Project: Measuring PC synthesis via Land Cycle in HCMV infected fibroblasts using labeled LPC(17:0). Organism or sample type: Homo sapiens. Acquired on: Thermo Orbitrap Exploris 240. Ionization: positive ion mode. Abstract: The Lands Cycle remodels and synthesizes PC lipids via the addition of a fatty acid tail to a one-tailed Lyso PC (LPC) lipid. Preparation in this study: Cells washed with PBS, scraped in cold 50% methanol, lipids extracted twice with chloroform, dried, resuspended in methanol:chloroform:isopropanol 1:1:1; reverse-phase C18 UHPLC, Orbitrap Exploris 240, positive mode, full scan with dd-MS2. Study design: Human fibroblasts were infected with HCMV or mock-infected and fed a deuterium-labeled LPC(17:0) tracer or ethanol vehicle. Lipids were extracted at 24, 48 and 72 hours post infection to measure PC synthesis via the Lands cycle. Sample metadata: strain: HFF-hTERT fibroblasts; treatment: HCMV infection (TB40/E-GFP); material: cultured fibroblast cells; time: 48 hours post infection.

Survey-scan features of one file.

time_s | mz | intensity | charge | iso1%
371 | 1293.7467 | 1.2e5 | 1 | 80
371 | 326.3416 | 1.0e5 | - | -
371 | 1275.7356 | 8.8e4 | - | -
371 | 488.4673 | 8.0e4 | - | -
371 | 273.0909 | 7.9e4 | - | -
371 | 691.5381 | 7.8e4 | - | -
371 | 338.2842 | 7.7e4 | - | -
371 | 1307.6979 | 7.2e4 | 1 | 51
372 | 774.5636 | 2.8e5 | 1 | 40
372 | 679.5978 | 1.4e5 | 1 | 54
372 | 547.5196 | 1.1e5 | - | -
372 | 506.4204 | 1.1e5 | - | -
373 | 865.4952 | 6.5e5 | 1 | 51
373 | 821.5318 | 6.0e5 | 1 | 53
373 | 850.2499 | 5.4e5 | 1 | 85
373 | 441.2975 | 3.6e5 | - | -
373 | 385.2737 | 3.0e5 | 1 | 28
373 | 803.5212 | 2.1e5 | 1 | 48
373 | 549.4876 | 1.5e5 | 1 | 46
373 | 268.2998 | 1.5e5 | 1 | 23
373 | 933.4824 | 1.1e5 | 1 | 69
373 | 922.6517 | 8.6e4 | - | -
373 | 869.5084 | 7.8e4 | - | -
373 | 532.4360 | 7.6e4 | - | -
373 | 927.4652 | 6.6e4 | - | -
373 | 588.5105 | 6.6e4 | - | -
373 | 342.2719 | 6.2e4 | - | -
373 | 750.5639 | 3.2e5 | - | -
373 | 478.4100 | 1.3e5 | 1 | 33
373 | 831.4987 | 1.1e5 | - | -
373 | 226.2530 | 9.3e4 | - | -
373 | 762.5644 | 8.1e4 | - | -
373 | 826.5430 | 7.8e4 | - | -
374 | 431.1787 | 3.5e5 | 1 | 28
374 | 676.4908 | 2.1e5 | 1 | 50
374 | 790.5585 | 2.1e5 | 1 | 44
374 | 795.5139 | 1.4e5 | 1 | 42
375 | 1040.6716 | 5.8e5 | 1 | 54
375 | 520.4360 | 5.7e5 | 1 | 27
375 | 1181.7509 | 5.3e5 | 1 | 61
375 | 1203.7329 | 3.1e5 | 1 | 69
375 | 1062.6535 | 2.5e5 | 1 | 64
375 | 352.3574 | 8.3e4 | - | -
375 | 773.5319 | 6.6e4 | - | -
376 | 503.4135 | 3.2e5 | - | -
376 | 357.2999 | 1.5e5 | - | -
376 | 814.5588 | 1.3e5 | 1 | 57
376 | 721.5851 | 1.2e5 | 1 | 48
376 | 442.3009 | 1.0e5 | - | -
376 | 365.3034 | 8.8e4 | - | -
377 | 717.5536 | 2.9e5 | 1 | 38
377 | 716.2288 | 1.4e5 | 1 | 72
377 | 566.4180 | 7.6e4 | - | -
378 | 841.5773 | 1.4e5 | - | -
378 | 927.4950 | 9.0e4 | 1 | 64
378 | 819.5141 | 8.0e4 | 1 | 65
378 | 736.5484 | 7.6e4 | - | -
378 | 421.3288 | 6.8e4 | - | -
378 | 879.4956 | 6.8e4 | - | -
378 | 288.9218 | 6.1e4 | - | -
378 | 900.5583 | 3.4e5 | 1 | 55
378 | 864.5737 | 2.8e5 | 1 | 47
378 | 857.5139 | 2.5e5 | 1 | 38
378 | 905.5142 | 2.5e5 | 1 | 51
378 | 852.5584 | 2.1e5 | 1 | 46
378 | 845.5292 | 1.8e5 | - | -
378 | 1229.7727 | 1.6e5 | 1 | 61
378 | 664.4910 | 1.6e5 | 1 | 42
378 | 623.5031 | 1.5e5 | 1 | 51
378 | 883.5329 | 1.1e5 | - | -
378 | 687.5430 | 7.9e4 | 1 | 53
378 | 572.5247 | 6.2e4 | - | -
378 | 581.4538 | 6.1e4 | - | -
379 | 903.4954 | 3.1e5 | 1 | 46
379 | 575.5032 | 2.6e5 | 1 | 31
379 | 869.5294 | 2.0e5 | 1 | 59
379 | 504.4258 | 1.5e5 | 1 | 30
379 | 835.5324 | 1.2e5 | 1 | 51
379 | 850.6153 | 1.1e5 | 1 | 46
379 | 1252.7590 | 9.2e4 | - | -
379 | 847.5474 | 6.7e4 | - | -
380 | 599.5033 | 6.7e5 | 1 | 45
380 | 859.5323 | 4.2e5 | 1 | 49
380 | 1114.6469 | 2.1e5 | 1 | 60
380 | 1104.6179 | 1.4e5 | - | -
380 | 1125.7979 | 8.0e4 | - | -
380 | 387.2637 | 6.5e4 | - | -
381 | 1090.6662 | 4.8e5 | 1 | 61
381 | 507.3655 | 4.3e5 | 1 | 31
381 | 1072.6557 | 3.5e5 | 1 | 49
381 | 1006.6654 | 2.6e5 | 1 | 58
381 | 341.2685 | 2.5e5 | - | -
381 | 1041.7034 | 2.1e5 | 1 | 59
381 | 1062.6324 | 2.0e5 | 1 | 50
381 | 800.5794 | 1.8e5 | 1 | 58
381 | 572.4883 | 1.5e5 | 1 | 48
381 | 1068.6839 | 1.2e5 | - | -
381 | 313.2737 | 1.2e5 | - | -
381 | 1108.6301 | 1.2e5 | - | -
381 | 1089.6702 | 1.1e5 | - | -
